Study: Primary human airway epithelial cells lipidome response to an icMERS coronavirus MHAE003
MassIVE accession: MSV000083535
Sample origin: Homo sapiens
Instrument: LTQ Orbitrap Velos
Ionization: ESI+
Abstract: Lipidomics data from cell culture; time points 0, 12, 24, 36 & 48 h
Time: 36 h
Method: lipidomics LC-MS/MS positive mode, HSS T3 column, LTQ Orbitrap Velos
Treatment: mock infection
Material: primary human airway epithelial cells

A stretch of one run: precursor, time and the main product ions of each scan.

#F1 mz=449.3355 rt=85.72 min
m/z=291.2334, h=14 / m/z=307.2138, h=9 / m/z=309.2753, h=8 / m/z=347.3296, h=7
m/z=349.1824, h=12 / m/z=361.4303, h=8 / m/z=364.1498, h=12 / m/z=365.1562, h=16
m/z=389.3404, h=21 / m/z=390.1124, h=9 / m/z=391.3458, h=20 / m/z=431.4254, h=100
m/z=432.4696, h=13 / m/z=433.2267, h=9

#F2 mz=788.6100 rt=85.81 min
m/z=184.1012, h=100 / m/z=184.9376, h=10 / m/z=531.5773, h=8 / m/z=552.6788, h=84
m/z=603.6393, h=76 / m/z=670.2775, h=6 / m/z=703.3875, h=11 / m/z=725.5898, h=6
m/z=728.8389, h=20 / m/z=729.6879, h=6 / m/z=730.6416, h=12 / m/z=770.0193, h=20
m/z=770.8619, h=44 / m/z=771.8140, h=22

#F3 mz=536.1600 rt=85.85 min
m/z=149.0444, h=39 / m/z=167.0548, h=16 / m/z=221.0836, h=8 / m/z=223.0628, h=9
m/z=281.0502, h=50 / m/z=299.0608, h=100 / m/z=320.9185, h=10 / m/z=344.9752, h=13
m/z=359.0274, h=16 / m/z=415.0353, h=51 / m/z=417.8557, h=27 / m/z=451.8619, h=7
m/z=476.8686, h=53 / m/z=503.1062, h=8

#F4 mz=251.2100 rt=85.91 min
m/z=117.1260, h=5 / m/z=124.1367, h=15 / m/z=133.1591, h=5 / m/z=139.1823, h=10
m/z=153.1633, h=10 / m/z=154.1646, h=100 / m/z=175.2236, h=5 / m/z=179.1908, h=15
m/z=191.1733, h=9 / m/z=193.1738, h=7 / m/z=194.1736, h=23 / m/z=209.2021, h=6
m/z=233.1941, h=31 / m/z=234.2099, h=15

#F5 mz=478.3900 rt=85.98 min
m/z=304.9029, h=14 / m/z=322.9139, h=33 / m/z=360.8383, h=31 / m/z=418.8565, h=9
m/z=419.8513, h=100

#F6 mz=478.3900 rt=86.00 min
m/z=357.3059, h=12 / m/z=393.1845, h=25 / m/z=394.2317, h=13 / m/z=418.1830, h=11
m/z=419.2361, h=26 / m/z=420.3744, h=38 / m/z=421.3416, h=15 / m/z=434.6997, h=15
m/z=436.1702, h=15 / m/z=437.1382, h=11 / m/z=442.2147, h=15 / m/z=459.8433, h=38
m/z=460.4949, h=100 / m/z=461.4400, h=70

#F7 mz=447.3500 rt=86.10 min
m/z=85.0741, h=15 / m/z=141.0921, h=77 / m/z=148.9762, h=9 / m/z=167.0907, h=4
m/z=235.2065, h=7 / m/z=275.2349, h=4 / m/z=289.0876, h=100 / m/z=307.1634, h=43
m/z=387.3081, h=10 / m/z=389.2686, h=9 / m/z=411.3498, h=4 / m/z=429.3917, h=29
m/z=430.3126, h=9 / m/z=431.1365, h=32

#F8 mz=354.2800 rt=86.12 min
m/z=103.0660, h=100 / m/z=118.0815, h=35 / m/z=175.0544, h=59 / m/z=336.2790, h=12
m/z=337.2529, h=30

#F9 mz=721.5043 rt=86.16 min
m/z=184.1222, h=27 / m/z=469.2738, h=20 / m/z=580.8384, h=24 / m/z=595.4756, h=66
m/z=597.6480, h=39 / m/z=603.5142, h=23 / m/z=636.5770, h=34 / m/z=661.8248, h=31
m/z=663.5521, h=37 / m/z=685.7449, h=26 / m/z=693.2781, h=18 / m/z=702.8201, h=50
m/z=703.7030, h=100 / m/z=704.6512, h=61

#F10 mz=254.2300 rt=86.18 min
m/z=138.1406, h=25 / m/z=139.0954, h=19 / m/z=152.0978, h=20 / m/z=154.1492, h=14
m/z=178.1694, h=16 / m/z=179.1895, h=14 / m/z=181.1872, h=23 / m/z=182.1631, h=22
m/z=194.2021, h=18 / m/z=196.1815, h=58 / m/z=197.1830, h=42 / m/z=235.2338, h=28
m/z=236.2118, h=100 / m/z=237.2004, h=34

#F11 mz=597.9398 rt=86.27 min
m/z=382.4182, h=15 / m/z=513.3114, h=41 / m/z=513.9650, h=10 / m/z=522.5516, h=12
m/z=526.4222, h=10 / m/z=537.4846, h=30 / m/z=538.4533, h=25 / m/z=539.5245, h=21
m/z=540.3157, h=16 / m/z=553.6575, h=13 / m/z=562.4874, h=17 / m/z=579.5487, h=79
m/z=580.6357, h=100 / m/z=581.6379, h=52

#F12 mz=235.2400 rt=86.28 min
m/z=118.1515, h=100 / m/z=132.1413, h=9 / m/z=138.1483, h=19 / m/z=153.1187, h=5
m/z=175.1546, h=5 / m/z=178.2185, h=20 / m/z=193.0723, h=13 / m/z=217.2379, h=9

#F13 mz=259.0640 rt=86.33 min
m/z=157.0309, h=12 / m/z=162.1245, h=100 / m/z=175.2236, h=14 / m/z=185.0918, h=59
m/z=198.2267, h=18 / m/z=199.1610, h=40 / m/z=200.2027, h=26 / m/z=202.1937, h=24
m/z=216.2202, h=11 / m/z=217.1277, h=33 / m/z=229.1508, h=32 / m/z=231.2686, h=12
m/z=241.2084, h=44 / m/z=242.1664, h=10

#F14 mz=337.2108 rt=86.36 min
m/z=151.1843, h=5 / m/z=179.1338, h=11 / m/z=180.1902, h=8 / m/z=252.0610, h=6
m/z=253.1630, h=6 / m/z=263.7667, h=5 / m/z=274.1913, h=5 / m/z=277.3228, h=10
m/z=279.2878, h=13 / m/z=294.8602, h=11 / m/z=301.3344, h=9 / m/z=309.2472, h=10
m/z=319.2946, h=100 / m/z=320.3151, h=21

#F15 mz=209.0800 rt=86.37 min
m/z=149.0092, h=77 / m/z=151.1473, h=10 / m/z=152.1149, h=27 / m/z=166.1308, h=5
m/z=167.0260, h=40 / m/z=182.2156, h=4 / m/z=191.0395, h=100 / m/z=192.1138, h=5

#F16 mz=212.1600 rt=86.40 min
m/z=100.0456, h=22 / m/z=113.0563, h=31 / m/z=114.1335, h=13 / m/z=126.1692, h=36
m/z=140.0746, h=73 / m/z=141.0439, h=11 / m/z=152.0990, h=32 / m/z=153.0795, h=71
m/z=154.1428, h=100 / m/z=155.1322, h=84 / m/z=156.0829, h=9 / m/z=170.1921, h=18
m/z=194.2314, h=61 / m/z=195.1534, h=33

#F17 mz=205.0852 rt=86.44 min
m/z=104.1237, h=5 / m/z=105.1036, h=6 / m/z=135.0988, h=11 / m/z=145.1283, h=5
m/z=146.9259, h=27 / m/z=148.0920, h=14 / m/z=149.0598, h=100 / m/z=159.0507, h=7
m/z=161.0694, h=11 / m/z=162.8102, h=82 / m/z=164.0891, h=32 / m/z=177.2294, h=9
m/z=187.1263, h=40 / m/z=188.1361, h=23

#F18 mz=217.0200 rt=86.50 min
m/z=59.0454, h=18 / m/z=143.0818, h=9 / m/z=155.1815, h=20 / m/z=156.1575, h=23
m/z=157.1266, h=100 / m/z=158.0439, h=41 / m/z=171.2041, h=10 / m/z=173.1732, h=31
m/z=175.0664, h=16 / m/z=175.9894, h=19 / m/z=183.1831, h=14 / m/z=189.1349, h=15
m/z=199.2544, h=45 / m/z=200.0857, h=12

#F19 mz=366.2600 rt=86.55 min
m/z=95.0859, h=19 / m/z=101.0582, h=19 / m/z=154.1197, h=100 / m/z=190.0527, h=22
m/z=230.2666, h=15 / m/z=268.2991, h=29 / m/z=281.1138, h=18 / m/z=326.3896, h=16

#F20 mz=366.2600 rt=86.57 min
m/z=154.1897, h=25 / m/z=208.2022, h=9 / m/z=250.2679, h=6 / m/z=279.0955, h=11
m/z=292.2160, h=7 / m/z=294.3481, h=7 / m/z=306.1833, h=32 / m/z=308.3546, h=27
m/z=309.1881, h=22 / m/z=324.3745, h=19 / m/z=330.3057, h=6 / m/z=331.2726, h=11
m/z=338.4081, h=7 / m/z=348.2804, h=100

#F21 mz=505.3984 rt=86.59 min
m/z=281.1407, h=8 / m/z=282.0323, h=8 / m/z=343.1057, h=11 / m/z=363.3587, h=6
m/z=417.4002, h=18 / m/z=420.2018, h=16 / m/z=445.3326, h=28 / m/z=447.4820, h=25
m/z=449.4480, h=6 / m/z=459.4786, h=9 / m/z=463.2205, h=18 / m/z=487.4944, h=100
m/z=488.3524, h=16 / m/z=496.9611, h=22

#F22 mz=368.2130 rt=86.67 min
m/z=132.0790, h=100 / m/z=308.1975, h=5 / m/z=350.2797, h=14 / m/z=351.3227, h=5

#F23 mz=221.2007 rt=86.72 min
m/z=124.1539, h=33 / m/z=136.0943, h=17 / m/z=137.1169, h=6 / m/z=138.0866, h=100
m/z=139.1290, h=13 / m/z=147.1731, h=9 / m/z=149.1513, h=8 / m/z=161.0454, h=26
m/z=164.1858, h=89 / m/z=165.1347, h=13 / m/z=175.0965, h=6 / m/z=179.1199, h=7
m/z=203.1166, h=36 / m/z=204.1561, h=11

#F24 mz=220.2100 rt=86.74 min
m/z=110.0906, h=12 / m/z=137.1777, h=7 / m/z=138.0443, h=7 / m/z=144.1466, h=8
m/z=160.0612, h=100 / m/z=160.9408, h=19 / m/z=162.1169, h=25 / m/z=163.1682, h=39
m/z=164.1418, h=43 / m/z=179.1812, h=23 / m/z=184.1700, h=8 / m/z=184.9943, h=14
m/z=202.1593, h=68 / m/z=203.0779, h=42

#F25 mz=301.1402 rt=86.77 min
m/z=136.9104, h=6 / m/z=144.1456, h=9 / m/z=171.1430, h=8 / m/z=190.0565, h=5
m/z=200.2105, h=8 / m/z=202.2389, h=5 / m/z=240.2500, h=28 / m/z=241.2705, h=44
m/z=258.2636, h=13 / m/z=265.2678, h=10 / m/z=283.3250, h=100 / m/z=284.2473, h=7
m/z=285.1255, h=5 / m/z=301.1394, h=87

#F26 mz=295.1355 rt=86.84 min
m/z=180.2066, h=21 / m/z=181.1841, h=26 / m/z=182.2273, h=19 / m/z=196.2167, h=32
m/z=197.0381, h=6 / m/z=236.1971, h=6 / m/z=237.1781, h=12 / m/z=238.2635, h=100
m/z=239.0052, h=10 / m/z=252.2751, h=5 / m/z=277.2972, h=68 / m/z=278.3319, h=46

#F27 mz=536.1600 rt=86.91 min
m/z=149.0445, h=38 / m/z=167.0550, h=15 / m/z=221.0837, h=9 / m/z=223.0630, h=7
m/z=281.0504, h=50 / m/z=299.0609, h=100 / m/z=320.9179, h=11 / m/z=344.9755, h=14
m/z=359.0275, h=16 / m/z=415.0353, h=52 / m/z=417.8559, h=29 / m/z=451.8612, h=9
m/z=476.8690, h=63 / m/z=503.1058, h=9

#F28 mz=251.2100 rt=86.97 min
m/z=98.1294, h=5 / m/z=117.0615, h=4 / m/z=124.1282, h=15 / m/z=139.1183, h=11
m/z=140.0639, h=4 / m/z=153.1567, h=9 / m/z=154.1481, h=100 / m/z=191.1454, h=15
m/z=193.2452, h=10 / m/z=194.1837, h=25 / m/z=209.2138, h=6 / m/z=233.2270, h=30
m/z=234.2101, h=23

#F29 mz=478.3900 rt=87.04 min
m/z=102.1272, h=4 / m/z=263.9012, h=5 / m/z=304.9029, h=14 / m/z=322.9135, h=31
m/z=360.8377, h=29 / m/z=418.8540, h=7 / m/z=419.8509, h=100 / m/z=437.8597, h=5

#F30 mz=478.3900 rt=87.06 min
m/z=393.2712, h=12 / m/z=394.0559, h=16 / m/z=406.3493, h=12 / m/z=415.3678, h=19
m/z=418.3694, h=25 / m/z=419.7926, h=26 / m/z=420.4955, h=17 / m/z=421.3024, h=17
m/z=434.3972, h=9 / m/z=437.4084, h=8 / m/z=443.4397, h=10 / m/z=450.5468, h=8
m/z=460.3838, h=100 / m/z=461.3950, h=51

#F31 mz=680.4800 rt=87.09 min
m/z=106.9438, h=84 / m/z=225.1275, h=70 / m/z=228.0144, h=71 / m/z=259.1685, h=75
m/z=302.7187, h=72 / m/z=315.3607, h=77 / m/z=324.3323, h=97 / m/z=354.3056, h=84
m/z=357.1450, h=96 / m/z=383.0579, h=69 / m/z=384.3334, h=90 / m/z=406.0222, h=72
m/z=539.9293, h=75 / m/z=560.6572, h=100

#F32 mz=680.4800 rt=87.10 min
m/z=323.3754, h=14 / m/z=537.4231, h=8 / m/z=568.5836, h=8 / m/z=595.2435, h=28
m/z=596.3140, h=9 / m/z=619.6746, h=9 / m/z=620.4467, h=29 / m/z=622.6410, h=26
m/z=624.5194, h=18 / m/z=644.4598, h=14 / m/z=645.6544, h=9 / m/z=661.8151, h=26
m/z=662.7000, h=100 / m/z=663.6646, h=52

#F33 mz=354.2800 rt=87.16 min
m/z=103.0588, h=100 / m/z=118.0967, h=40 / m/z=175.0732, h=62 / m/z=336.3734, h=9
m/z=337.2266, h=35

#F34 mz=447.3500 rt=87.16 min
m/z=149.0229, h=100 / m/z=201.1222, h=7 / m/z=235.1414, h=8 / m/z=255.7793, h=6
m/z=298.8482, h=8 / m/z=337.9365, h=6 / m/z=361.0281, h=14 / m/z=374.1171, h=8

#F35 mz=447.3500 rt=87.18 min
m/z=99.0523, h=17 / m/z=141.0981, h=69 / m/z=149.0074, h=5 / m/z=235.1998, h=7
m/z=289.1117, h=100 / m/z=307.1947, h=30 / m/z=387.2502, h=9 / m/z=389.1855, h=8
m/z=429.4123, h=20 / m/z=430.2605, h=11 / m/z=431.1351, h=30

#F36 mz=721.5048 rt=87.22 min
m/z=184.0720, h=45 / m/z=469.4454, h=32 / m/z=595.4749, h=93 / m/z=596.5895, h=27
m/z=597.5767, h=50 / m/z=636.2384, h=78 / m/z=661.3657, h=80 / m/z=662.4672, h=30
m/z=663.6603, h=56 / m/z=675.8098, h=28 / m/z=702.7694, h=52 / m/z=703.6771, h=100
m/z=704.6633, h=99 / m/z=705.6656, h=28

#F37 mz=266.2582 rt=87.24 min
m/z=140.1311, h=21 / m/z=151.1602, h=13 / m/z=152.1312, h=23 / m/z=154.1334, h=17
m/z=166.1602, h=68 / m/z=167.1280, h=76 / m/z=169.1304, h=12 / m/z=180.1327, h=100
m/z=194.1950, h=68 / m/z=206.1973, h=16 / m/z=208.1348, h=10 / m/z=209.1350, h=93
m/z=248.1833, h=18 / m/z=249.2189, h=9

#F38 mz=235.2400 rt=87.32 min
m/z=118.1176, h=100 / m/z=132.1606, h=8 / m/z=136.0622, h=5 / m/z=138.1346, h=19
m/z=153.1013, h=5 / m/z=175.0728, h=5 / m/z=178.1581, h=23 / m/z=193.0532, h=12
m/z=217.1262, h=7 / m/z=218.1050, h=7

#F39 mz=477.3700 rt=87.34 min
m/z=359.2121, h=6 / m/z=389.4242, h=6 / m/z=391.4764, h=7 / m/z=393.2872, h=10
m/z=403.2574, h=7 / m/z=417.3340, h=18 / m/z=419.4319, h=18 / m/z=420.4348, h=9
m/z=431.4255, h=7 / m/z=435.2111, h=8 / m/z=441.4617, h=16 / m/z=459.4183, h=100
m/z=460.3181, h=37 / m/z=461.2821, h=6

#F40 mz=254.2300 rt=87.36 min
m/z=138.1108, h=35 / m/z=139.1150, h=26 / m/z=152.1118, h=19 / m/z=154.1781, h=16
m/z=179.1266, h=13 / m/z=181.1674, h=21 / m/z=182.2100, h=27 / m/z=194.2012, h=12
m/z=196.1765, h=77 / m/z=197.1837, h=38 / m/z=212.0966, h=13 / m/z=235.2046, h=35
m/z=236.1970, h=100 / m/z=237.1707, h=27

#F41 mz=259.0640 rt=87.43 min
m/z=156.9901, h=8 / m/z=162.1243, h=100 / m/z=185.1867, h=37 / m/z=198.1578, h=33
m/z=199.1652, h=45 / m/z=200.1447, h=21 / m/z=201.1495, h=14 / m/z=202.1908, h=24
m/z=217.0954, h=24 / m/z=229.1364, h=33 / m/z=231.1678, h=12 / m/z=240.2173, h=8
m/z=241.2407, h=60 / m/z=242.0995, h=11

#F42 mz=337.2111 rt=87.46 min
m/z=180.1591, h=6 / m/z=221.2026, h=6 / m/z=237.2190, h=8 / m/z=249.1496, h=7
m/z=253.2081, h=6 / m/z=265.1372, h=8 / m/z=277.3409, h=30 / m/z=279.1918, h=25
m/z=291.3033, h=9 / m/z=295.2521, h=11 / m/z=301.3618, h=11 / m/z=309.3023, h=10
m/z=319.2457, h=100 / m/z=320.3140, h=13

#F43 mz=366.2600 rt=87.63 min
m/z=154.0451, h=22 / m/z=239.2846, h=8 / m/z=264.2843, h=9 / m/z=267.2423, h=9
m/z=268.3310, h=14 / m/z=284.3091, h=10 / m/z=306.2456, h=27 / m/z=307.1988, h=11
m/z=320.3284, h=11 / m/z=321.3041, h=8 / m/z=324.3471, h=14 / m/z=330.2011, h=7
m/z=348.3462, h=100 / m/z=349.3968, h=32

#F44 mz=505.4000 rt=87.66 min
m/z=283.0737, h=6 / m/z=389.0515, h=6 / m/z=403.2421, h=7 / m/z=417.1871, h=11
m/z=420.9762, h=6 / m/z=445.3448, h=18 / m/z=447.2450, h=26 / m/z=448.1554, h=9
m/z=462.5165, h=8 / m/z=463.2573, h=15 / m/z=469.3997, h=10 / m/z=487.4706, h=100
m/z=488.3494, h=30 / m/z=496.8334, h=18

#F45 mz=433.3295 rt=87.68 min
m/z=276.1876, h=16 / m/z=290.3185, h=18 / m/z=321.1299, h=21 / m/z=323.0156, h=40
m/z=325.0043, h=12 / m/z=335.2700, h=15 / m/z=349.1500, h=34 / m/z=362.2844, h=10
m/z=374.3260, h=13 / m/z=376.2172, h=26 / m/z=389.4077, h=9 / m/z=416.3245, h=100
m/z=417.3050, h=77 / m/z=425.7534, h=10

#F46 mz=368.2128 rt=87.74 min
m/z=132.1261, h=100 / m/z=349.4300, h=4 / m/z=350.3404, h=11

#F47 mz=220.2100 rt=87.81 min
m/z=134.9750, h=11 / m/z=138.1230, h=14 / m/z=160.1383, h=100 / m/z=161.0179, h=35
m/z=162.2056, h=27 / m/z=163.1323, h=26 / m/z=164.1445, h=21 / m/z=177.1290, h=13
m/z=178.1426, h=42 / m/z=178.9759, h=11 / m/z=185.0818, h=10 / m/z=192.1100, h=17
m/z=202.0462, h=23 / m/z=203.1453, h=91

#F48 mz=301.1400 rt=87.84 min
m/z=98.1334, h=13 / m/z=198.9691, h=19 / m/z=205.0887, h=14 / m/z=207.0511, h=13
m/z=227.2294, h=12 / m/z=241.2966, h=32 / m/z=244.3032, h=36 / m/z=245.1784, h=26
m/z=255.2913, h=18 / m/z=259.1033, h=17 / m/z=265.2772, h=24 / m/z=273.3008, h=12
m/z=283.3327, h=100 / m/z=284.2781, h=51

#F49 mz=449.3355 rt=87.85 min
m/z=289.2970, h=7 / m/z=290.3223, h=9 / m/z=323.1246, h=8 / m/z=364.1434, h=19
m/z=365.1979, h=10 / m/z=389.3346, h=20 / m/z=390.4447, h=7 / m/z=391.2795, h=13
m/z=393.2348, h=11 / m/z=403.6705, h=7 / m/z=407.3230, h=8 / m/z=431.3938, h=100
m/z=432.3222, h=20 / m/z=433.2020, h=9

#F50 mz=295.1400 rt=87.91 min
m/z=138.1382, h=6 / m/z=139.1509, h=5 / m/z=140.0735, h=16 / m/z=178.2007, h=7
m/z=180.1045, h=21 / m/z=181.1250, h=30 / m/z=182.1629, h=9 / m/z=196.2474, h=31
m/z=198.2448, h=6 / m/z=235.1583, h=9 / m/z=237.1735, h=14 / m/z=238.2261, h=100
m/z=277.2037, h=69 / m/z=278.2216, h=34

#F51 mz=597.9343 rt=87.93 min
m/z=341.2432, h=14 / m/z=468.4258, h=17 / m/z=495.5720, h=15 / m/z=512.7330, h=25
m/z=513.4503, h=29 / m/z=537.5510, h=40 / m/z=538.4402, h=13 / m/z=539.5188, h=27
m/z=540.3788, h=19 / m/z=555.2925, h=17 / m/z=562.9067, h=17 / m/z=579.4929, h=81
m/z=580.4497, h=94 / m/z=581.4803, h=100

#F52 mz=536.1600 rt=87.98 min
m/z=149.0444, h=36 / m/z=167.0549, h=16 / m/z=221.0837, h=9 / m/z=223.0631, h=9
m/z=281.0504, h=46 / m/z=299.0609, h=100 / m/z=320.9185, h=13 / m/z=344.9756, h=14
m/z=359.0275, h=15 / m/z=415.0355, h=48 / m/z=417.8560, h=31 / m/z=451.8611, h=9
m/z=476.8689, h=66 / m/z=503.1050, h=9

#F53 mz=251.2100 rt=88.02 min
m/z=98.0981, h=5 / m/z=124.0494, h=15 / m/z=139.1493, h=12 / m/z=153.1675, h=11
m/z=154.0759, h=100 / m/z=175.1614, h=5 / m/z=179.1578, h=14 / m/z=180.1538, h=8
m/z=191.2074, h=12 / m/z=193.1900, h=7 / m/z=194.1183, h=27 / m/z=209.1784, h=4
m/z=233.1758, h=33 / m/z=234.1730, h=19

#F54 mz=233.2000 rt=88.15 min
m/z=137.1081, h=6 / m/z=148.0120, h=7 / m/z=149.1601, h=8 / m/z=161.0084, h=10
m/z=172.9877, h=100 / m/z=173.9945, h=18 / m/z=174.9924, h=20 / m/z=176.1417, h=40
m/z=177.1548, h=20 / m/z=189.0105, h=7 / m/z=190.1198, h=8 / m/z=191.1667, h=12
m/z=216.2056, h=36 / m/z=218.0432, h=37

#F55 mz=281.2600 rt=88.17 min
m/z=140.1659, h=12 / m/z=169.1969, h=8 / m/z=180.2253, h=23 / m/z=182.2163, h=37
m/z=184.2180, h=10 / m/z=205.1791, h=11 / m/z=206.1602, h=30 / m/z=207.1271, h=40
m/z=222.2433, h=6 / m/z=238.1909, h=38 / m/z=239.1148, h=11 / m/z=245.2736, h=18
m/z=263.2641, h=100 / m/z=264.3186, h=37

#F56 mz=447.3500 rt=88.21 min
m/z=123.1164, h=9 / m/z=149.0229, h=100 / m/z=167.0336, h=8 / m/z=167.9433, h=6
m/z=168.9896, h=10 / m/z=184.9860, h=8 / m/z=205.0627, h=7 / m/z=229.8623, h=6
m/z=267.0324, h=6 / m/z=301.1727, h=6 / m/z=318.7542, h=6 / m/z=349.8633, h=7
m/z=361.0241, h=9

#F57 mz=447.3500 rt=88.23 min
m/z=85.0960, h=18 / m/z=99.0610, h=18 / m/z=141.0735, h=66 / m/z=149.0098, h=6
m/z=235.1932, h=6 / m/z=289.0803, h=100 / m/z=307.2785, h=33 / m/z=387.3231, h=7
m/z=389.1894, h=5 / m/z=429.3681, h=23 / m/z=430.2914, h=8 / m/z=431.1597, h=23

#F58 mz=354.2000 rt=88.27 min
m/z=103.0524, h=100 / m/z=118.1124, h=42 / m/z=175.0617, h=63 / m/z=336.4165, h=12
m/z=337.2650, h=28

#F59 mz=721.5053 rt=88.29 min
m/z=184.0892, h=39 / m/z=595.4851, h=45 / m/z=597.6278, h=36 / m/z=637.3875, h=17
m/z=660.5953, h=20 / m/z=661.5828, h=29 / m/z=662.4396, h=30 / m/z=663.5363, h=41
m/z=677.5991, h=19 / m/z=685.6100, h=31 / m/z=686.6486, h=17 / m/z=702.9207, h=44
m/z=703.7257, h=100 / m/z=704.7695, h=60

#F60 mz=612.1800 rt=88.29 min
m/z=149.0444, h=14 / m/z=221.0836, h=24 / m/z=223.0798, h=9 / m/z=239.0937, h=13
m/z=281.0498, h=9 / m/z=285.0084, h=12 / m/z=287.0051, h=8 / m/z=299.0603, h=14
m/z=301.0578, h=12 / m/z=355.0690, h=62 / m/z=356.0693, h=37 / m/z=357.0664, h=100
m/z=402.9817, h=8 / m/z=417.0332, h=12
